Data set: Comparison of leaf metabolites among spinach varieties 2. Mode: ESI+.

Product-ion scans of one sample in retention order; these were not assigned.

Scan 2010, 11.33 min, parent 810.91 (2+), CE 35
mass_to_charge <- c(666.05, 680.05, 681.00, 722.34, 722.96, 727.80, 736.60, 737.49, 788.14, 793.49, 994.45, 1065.42, 1066.52, 1164.61, 1165.55, 1221.55, 1222.57)
h <- c(16, 54, 6, 10, 5, 7, 100, 10, 20, 10, 5, 9, 4, 18, 9, 8, 6)

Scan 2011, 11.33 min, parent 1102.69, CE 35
mass_to_charge <- c(339.30, 357.09, 485.24, 486.34, 487.28, 504.42, 536.46, 599.47, 607.25, 608.45, 647.24, 648.29, 665.28, 666.30, 746.46, 892.28, 893.35, 971.41, 989.65, 1044.49, 1083.90, 1084.68)
h <- c(4, 4, 19, 18, 7, 6, 5, 6, 8, 7, 27, 34, 88, 100, 5, 10, 9, 8, 7, 28, 14, 38)

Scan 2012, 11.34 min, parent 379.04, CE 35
mass_to_charge <- c(310.03, 311.03)
h <- c(29, 100)

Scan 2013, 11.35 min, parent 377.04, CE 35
mass_to_charge <- c(308.11, 309.05)
h <- c(37, 100)

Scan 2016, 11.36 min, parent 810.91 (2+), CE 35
mass_to_charge <- c(439.24, 456.30, 666.11, 680.13, 680.94, 722.68, 723.59, 728.02, 736.37, 737.03, 787.90, 788.66, 793.13, 793.87, 801.72, 994.52, 1065.61, 1066.63, 1164.56, 1165.54, 1221.57, 1222.59)
h <- c(5, 4, 20, 82, 9, 26, 5, 8, 100, 87, 17, 17, 11, 7, 8, 5, 9, 6, 30, 11, 12, 7)

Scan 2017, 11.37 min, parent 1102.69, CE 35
mass_to_charge <- c(339.21, 485.25, 486.20, 487.31, 504.31, 607.38, 608.48, 647.31, 648.39, 665.26, 666.26, 746.30, 834.28, 892.46, 893.42, 971.48, 989.58, 1043.73, 1044.41, 1084.06, 1084.79)
h <- c(9, 21, 13, 5, 5, 6, 7, 23, 29, 97, 100, 5, 4, 12, 6, 11, 7, 10, 24, 18, 32)

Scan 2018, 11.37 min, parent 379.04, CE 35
mass_to_charge <- c(310.02, 311.00)
h <- c(38, 100)

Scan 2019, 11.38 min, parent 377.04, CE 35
mass_to_charge <- c(307.99, 308.99)
h <- c(31, 100)

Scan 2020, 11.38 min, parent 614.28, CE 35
mass_to_charge <- c(196.48, 216.22, 348.38, 355.11, 356.02, 368.52, 395.46, 398.03, 400.06, 438.58, 440.27, 449.35, 451.14, 452.36, 484.30, 485.25, 531.63, 544.69, 550.23, 556.50, 565.47, 581.16, 588.88, 591.16, 593.01, 596.18, 597.71, 605.73)
h <- c(15, 23, 19, 50, 89, 22, 18, 32, 27, 21, 36, 15, 98, 60, 21, 60, 62, 16, 49, 17, 24, 18, 15, 31, 55, 100, 27, 17)

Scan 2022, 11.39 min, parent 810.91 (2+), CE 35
mass_to_charge <- c(666.04, 680.11, 680.93, 722.57, 727.77, 736.59, 737.45, 787.81, 788.57, 793.67, 1065.51, 1164.55, 1165.62, 1221.52, 1222.50)
h <- c(14, 49, 6, 12, 5, 100, 9, 6, 11, 6, 8, 19, 10, 7, 5)

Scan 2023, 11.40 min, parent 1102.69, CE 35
mass_to_charge <- c(339.28, 391.23, 485.30, 486.25, 504.31, 607.35, 608.37, 632.56, 647.28, 648.32, 665.26, 666.35, 746.31, 891.73, 892.53, 893.39, 971.55, 1043.50, 1044.41, 1074.63, 1083.59, 1084.57)
h <- c(8, 5, 22, 15, 8, 13, 6, 4, 30, 23, 100, 99, 6, 9, 15, 6, 9, 15, 28, 8, 14, 45)

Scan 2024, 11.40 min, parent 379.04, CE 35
mass_to_charge <- c(310.12, 311.03)
h <- c(39, 100)

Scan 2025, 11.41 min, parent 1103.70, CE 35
mass_to_charge <- c(339.11, 340.30, 485.31, 486.47, 487.37, 504.44, 607.45, 608.57, 609.42, 647.36, 648.36, 649.41, 665.34, 666.30, 667.42, 835.83, 875.83, 892.69, 893.42, 894.29, 972.47, 1044.76, 1045.49, 1059.25, 1074.66, 1075.44, 1085.17, 1085.81)
h <- c(16, 8, 11, 22, 10, 8, 8, 19, 7, 22, 22, 17, 54, 99, 100, 6, 6, 7, 10, 10, 11, 30, 40, 6, 6, 6, 24, 69)

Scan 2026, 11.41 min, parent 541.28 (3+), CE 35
mass_to_charge <- c(491.38, 497.93, 509.92, 525.87, 680.36, 736.81, 737.43)
h <- c(15, 6, 10, 7, 7, 100, 24)

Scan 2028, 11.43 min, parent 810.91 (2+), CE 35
mass_to_charge <- c(666.02, 680.04, 680.99, 722.41, 723.06, 736.62, 737.49, 788.13, 793.55, 1065.40, 1164.54, 1165.63, 1221.61)
h <- c(15, 51, 4, 7, 7, 100, 8, 17, 6, 7, 16, 11, 7)

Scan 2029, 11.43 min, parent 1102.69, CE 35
mass_to_charge <- c(339.30, 391.24, 485.34, 486.25, 504.27, 514.30, 536.26, 607.28, 608.30, 647.29, 648.35, 665.26, 666.33, 891.44, 892.42, 893.57, 971.62, 989.44, 1043.66, 1044.53, 1083.60, 1084.70)
h <- c(11, 4, 19, 20, 9, 5, 5, 12, 5, 35, 25, 100, 85, 8, 14, 5, 9, 7, 16, 26, 19, 43)

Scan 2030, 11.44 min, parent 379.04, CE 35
mass_to_charge <- c(310.00, 311.01)
h <- c(33, 100)

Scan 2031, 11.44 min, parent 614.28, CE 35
mass_to_charge <- c(195.12, 197.01, 232.23, 239.36, 319.99, 341.43, 355.46, 356.27, 399.24, 400.51, 439.54, 440.26, 451.28, 452.36, 453.00, 455.64, 457.53, 485.13, 525.46, 539.35, 555.60, 566.42, 581.73, 583.20, 591.06, 596.17, 596.93, 599.32)
h <- c(16, 17, 12, 9, 10, 11, 60, 17, 17, 29, 12, 13, 24, 30, 12, 9, 9, 72, 27, 27, 13, 42, 10, 15, 22, 100, 75, 10)

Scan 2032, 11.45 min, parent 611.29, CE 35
mass_to_charge <- c(195.19, 196.10, 236.20, 365.22, 366.24, 367.24, 368.20, 369.22, 397.24, 398.26, 399.29, 436.24, 437.22, 448.37, 449.27, 450.28, 577.69, 578.31, 579.37, 593.28)
h <- c(17, 5, 6, 5, 13, 4, 7, 12, 46, 98, 26, 8, 14, 47, 100, 25, 4, 27, 13, 4)

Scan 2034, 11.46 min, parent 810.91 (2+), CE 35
mass_to_charge <- c(665.81, 666.53, 680.10, 681.10, 722.63, 727.70, 736.57, 737.44, 788.18, 793.11, 801.72, 1065.47, 1164.53, 1165.51, 1221.59, 1222.62)
h <- c(8, 7, 53, 4, 12, 6, 100, 16, 22, 8, 5, 10, 20, 8, 6, 5)

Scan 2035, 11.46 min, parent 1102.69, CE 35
mass_to_charge <- c(485.45, 486.41, 487.29, 607.25, 608.43, 647.34, 648.31, 665.28, 666.28, 746.42, 892.39, 893.45, 971.48, 989.58, 1044.35, 1074.44, 1084.54)
h <- c(18, 21, 7, 7, 8, 23, 27, 84, 100, 5, 9, 14, 6, 4, 36, 4, 46)

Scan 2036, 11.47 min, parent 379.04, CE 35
mass_to_charge <- c(309.98, 310.96)
h <- c(28, 100)

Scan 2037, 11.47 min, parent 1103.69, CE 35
mass_to_charge <- c(357.22, 393.38, 485.40, 486.31, 487.33, 506.59, 515.33, 537.52, 598.97, 607.25, 608.35, 609.29, 647.22, 648.34, 649.35, 665.35, 666.32, 667.38, 747.72, 835.71, 876.35, 892.10, 894.47, 971.76, 972.63, 1045.53, 1084.90, 1085.65)
h <- c(6, 5, 20, 22, 21, 5, 4, 5, 7, 13, 8, 10, 9, 37, 40, 59, 81, 100, 5, 8, 5, 16, 5, 7, 8, 39, 19, 55)

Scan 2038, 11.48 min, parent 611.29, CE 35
mass_to_charge <- c(195.15, 196.11, 236.19, 237.30, 365.29, 366.30, 367.28, 368.24, 369.18, 397.23, 398.24, 399.36, 436.16, 437.19, 448.22, 449.22, 450.26, 578.33, 579.31)
h <- c(14, 6, 6, 5, 7, 13, 5, 5, 9, 40, 98, 26, 8, 15, 40, 100, 27, 28, 11)

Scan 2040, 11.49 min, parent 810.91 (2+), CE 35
mass_to_charge <- c(666.15, 680.06, 680.97, 722.37, 723.05, 727.65, 736.56, 737.52, 788.14, 793.58, 801.64, 994.52, 1065.43, 1066.53, 1164.53, 1165.52, 1221.58, 1222.65)
h <- c(14, 52, 5, 8, 8, 5, 100, 13, 19, 8, 6, 4, 9, 5, 14, 12, 8, 5)

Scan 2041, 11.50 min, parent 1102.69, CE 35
mass_to_charge <- c(339.31, 391.19, 485.42, 486.32, 487.34, 607.24, 608.35, 647.45, 648.45, 665.32, 666.28, 835.32, 860.56, 891.37, 892.47, 893.36, 971.36, 989.55, 1043.67, 1044.60, 1074.55, 1083.72, 1084.59)
h <- c(6, 4, 17, 21, 4, 15, 5, 19, 25, 75, 100, 5, 5, 5, 11, 10, 7, 6, 11, 21, 5, 6, 31)

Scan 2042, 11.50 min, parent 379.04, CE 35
mass_to_charge <- c(309.98, 311.01)
h <- c(29, 100)

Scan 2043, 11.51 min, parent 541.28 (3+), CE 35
mass_to_charge <- c(491.55, 497.88, 509.71, 525.91, 680.34, 736.81, 737.45)
h <- c(10, 4, 8, 6, 5, 100, 13)

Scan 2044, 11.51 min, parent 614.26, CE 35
mass_to_charge <- c(280.80, 341.80, 343.36, 355.10, 356.23, 382.11, 384.12, 400.35, 401.23, 422.17, 426.04, 448.16, 451.44, 452.34, 467.11, 484.03, 485.19, 500.02, 539.68, 555.29, 558.63, 567.09, 581.35, 582.49, 596.15, 596.80, 597.45)
h <- c(8, 7, 7, 75, 83, 6, 5, 7, 8, 8, 9, 5, 23, 19, 10, 35, 100, 8, 10, 9, 9, 16, 7, 8, 50, 33, 5)

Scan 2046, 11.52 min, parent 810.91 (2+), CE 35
mass_to_charge <- c(665.85, 666.46, 679.76, 680.47, 722.73, 728.10, 736.37, 737.01, 788.17, 789.05, 793.14, 801.67, 994.44, 1065.41, 1066.52, 1164.60, 1165.58, 1221.56, 1222.61)
h <- c(10, 12, 43, 41, 28, 7, 100, 68, 27, 5, 9, 7, 6, 12, 7, 28, 14, 9, 7)

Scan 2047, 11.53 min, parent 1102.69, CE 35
mass_to_charge <- c(339.22, 391.33, 485.31, 486.33, 487.02, 536.16, 607.26, 608.36, 647.33, 648.31, 665.27, 666.42, 892.18, 892.86, 893.51, 971.60, 988.49, 1043.55, 1044.48, 1074.51, 1083.48, 1084.69)
h <- c(8, 6, 19, 21, 6, 4, 15, 9, 24, 31, 94, 100, 13, 6, 6, 4, 4, 9, 26, 5, 8, 45)

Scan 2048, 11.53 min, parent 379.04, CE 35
mass_to_charge <- c(310.16, 311.03)
h <- c(41, 100)

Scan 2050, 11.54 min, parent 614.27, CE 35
mass_to_charge <- c(355.10, 356.17, 410.31, 452.22, 484.17, 485.13, 539.05, 596.28, 597.03)
h <- c(76, 78, 8, 4, 27, 100, 7, 65, 10)

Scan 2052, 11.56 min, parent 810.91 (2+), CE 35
mass_to_charge <- c(666.04, 680.13, 722.68, 736.59, 737.48, 787.84, 788.54, 994.43, 1065.48, 1164.50, 1165.51, 1221.60)
h <- c(13, 54, 11, 100, 8, 10, 8, 5, 8, 17, 10, 6)

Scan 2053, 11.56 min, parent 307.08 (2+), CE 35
mass_to_charge <- c(130.11, 242.82, 260.71, 269.59, 275.53, 276.28, 298.58, 299.21, 355.07, 356.10, 381.02, 409.13, 466.18, 484.09, 485.13, 538.22)
h <- c(99, 44, 5, 27, 50, 4, 91, 10, 100, 10, 5, 12, 4, 67, 8, 15)

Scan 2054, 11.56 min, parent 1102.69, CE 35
mass_to_charge <- c(339.22, 391.29, 485.31, 486.30, 487.20, 504.34, 505.25, 599.33, 607.43, 608.28, 633.15, 647.33, 648.38, 665.30, 666.27, 834.40, 835.54, 857.49, 860.54, 874.58, 892.30, 893.57, 971.58, 1043.53, 1044.44, 1074.51, 1083.50, 1084.63)
h <- c(6, 5, 24, 23, 5, 5, 6, 7, 12, 9, 5, 33, 25, 93, 100, 5, 4, 5, 5, 7, 22, 7, 9, 6, 40, 5, 5, 45)

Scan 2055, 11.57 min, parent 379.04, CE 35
mass_to_charge <- c(310.04, 311.11)
h <- c(30, 100)

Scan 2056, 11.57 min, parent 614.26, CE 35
mass_to_charge <- c(355.16, 356.21, 410.21, 466.19, 467.31, 484.09, 485.10, 539.29, 596.17)
h <- c(55, 67, 5, 4, 5, 26, 100, 5, 33)

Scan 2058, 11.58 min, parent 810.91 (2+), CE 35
mass_to_charge <- c(666.08, 680.04, 680.98, 722.62, 723.45, 728.19, 736.58, 737.47, 788.14, 793.19, 801.69, 994.40, 1065.48, 1066.55, 1164.58, 1165.54, 1221.53)
h <- c(12, 49, 6, 11, 4, 4, 100, 9, 21, 6, 5, 5, 7, 5, 16, 9, 7)

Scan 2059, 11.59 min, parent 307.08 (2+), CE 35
mass_to_charge <- c(130.10, 242.64, 243.26, 269.60, 275.59, 276.27, 298.54, 299.17, 355.12, 356.19, 380.97, 409.12, 484.13, 485.14, 538.20)
h <- c(95, 35, 6, 39, 53, 10, 93, 8, 100, 8, 6, 17, 64, 7, 13)

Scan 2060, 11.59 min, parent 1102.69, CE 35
mass_to_charge <- c(339.32, 391.38, 485.29, 486.29, 607.35, 608.47, 633.40, 647.34, 648.41, 665.28, 666.29, 746.33, 874.37, 891.65, 892.40, 893.42, 970.86, 971.58, 989.57, 1043.33, 1044.39, 1074.33, 1083.65, 1084.57)
h <- c(8, 4, 13, 30, 11, 7, 5, 32, 33, 100, 93, 5, 4, 6, 11, 12, 5, 7, 6, 5, 32, 5, 17, 39)

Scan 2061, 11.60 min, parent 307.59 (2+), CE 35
mass_to_charge <- c(130.02, 131.02, 242.76, 269.69, 275.56, 276.23, 298.54, 299.18, 355.08, 356.10, 357.12, 381.09, 409.04, 484.12, 485.14, 538.18, 539.19)
h <- c(100, 5, 35, 39, 42, 10, 72, 22, 87, 11, 6, 8, 12, 57, 10, 12, 4)

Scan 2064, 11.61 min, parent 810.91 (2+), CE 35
mass_to_charge <- c(665.77, 680.09, 722.40, 723.11, 736.56, 737.41, 787.82, 788.69, 793.56, 994.50, 1065.53, 1164.51, 1165.53, 1221.66, 1222.64)
h <- c(7, 47, 8, 7, 100, 12, 10, 9, 8, 5, 8, 16, 12, 7, 4)

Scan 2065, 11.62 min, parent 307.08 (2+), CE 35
mass_to_charge <- c(130.06, 242.66, 269.57, 270.22, 275.64, 276.25, 298.59, 299.23, 355.14, 356.23, 380.95, 409.21, 484.09, 485.21, 538.13)
h <- c(100, 36, 32, 5, 58, 5, 84, 11, 99, 11, 7, 14, 68, 5, 12)

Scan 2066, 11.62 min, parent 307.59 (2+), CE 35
mass_to_charge <- c(130.14, 131.13, 242.73, 269.68, 275.55, 276.18, 298.53, 299.39, 355.08, 356.04, 357.14, 381.11, 409.20, 484.15, 485.23, 538.22)
h <- c(100, 4, 38, 34, 42, 6, 74, 25, 92, 11, 8, 7, 12, 73, 10, 11)

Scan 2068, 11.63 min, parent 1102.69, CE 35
mass_to_charge <- c(339.38, 340.30, 485.27, 486.34, 504.22, 607.21, 608.29, 647.41, 648.26, 665.32, 666.32, 835.32, 892.52, 893.51, 971.45, 989.62, 1044.42, 1083.88, 1084.65)
h <- c(5, 4, 10, 19, 4, 8, 8, 19, 19, 82, 100, 4, 13, 9, 8, 7, 28, 10, 48)

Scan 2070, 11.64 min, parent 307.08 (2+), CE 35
mass_to_charge <- c(130.02, 242.67, 269.72, 275.58, 276.23, 298.58, 299.23, 355.10, 356.17, 381.02, 409.11, 484.12, 485.13, 538.16)
h <- c(86, 35, 32, 38, 8, 77, 6, 100, 9, 7, 13, 56, 5, 15)

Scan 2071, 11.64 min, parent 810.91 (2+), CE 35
mass_to_charge <- c(666.03, 680.06, 680.90, 722.33, 722.99, 727.73, 736.59, 737.46, 788.20, 793.13, 994.39, 1065.48, 1164.51, 1165.49, 1221.63, 1222.67)
h <- c(14, 45, 5, 4, 6, 5, 100, 9, 19, 6, 4, 8, 19, 9, 6, 4)

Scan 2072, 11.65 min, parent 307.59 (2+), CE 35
mass_to_charge <- c(130.04, 242.75, 269.61, 275.73, 298.74, 299.78, 355.14, 356.09, 357.17, 380.92, 409.10, 484.06, 485.08, 486.23, 538.19)
h <- c(100, 32, 35, 36, 87, 5, 85, 15, 7, 7, 11, 66, 12, 5, 10)

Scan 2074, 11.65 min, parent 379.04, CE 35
mass_to_charge <- c(310.00, 310.96)
h <- c(30, 100)

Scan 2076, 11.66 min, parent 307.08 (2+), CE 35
mass_to_charge <- c(130.06, 131.15, 242.73, 260.72, 269.74, 275.64, 298.58, 299.25, 355.14, 356.19, 381.08, 409.20, 484.10, 485.22, 538.15)
h <- c(100, 4, 25, 4, 33, 52, 81, 14, 96, 8, 6, 15, 61, 5, 12)
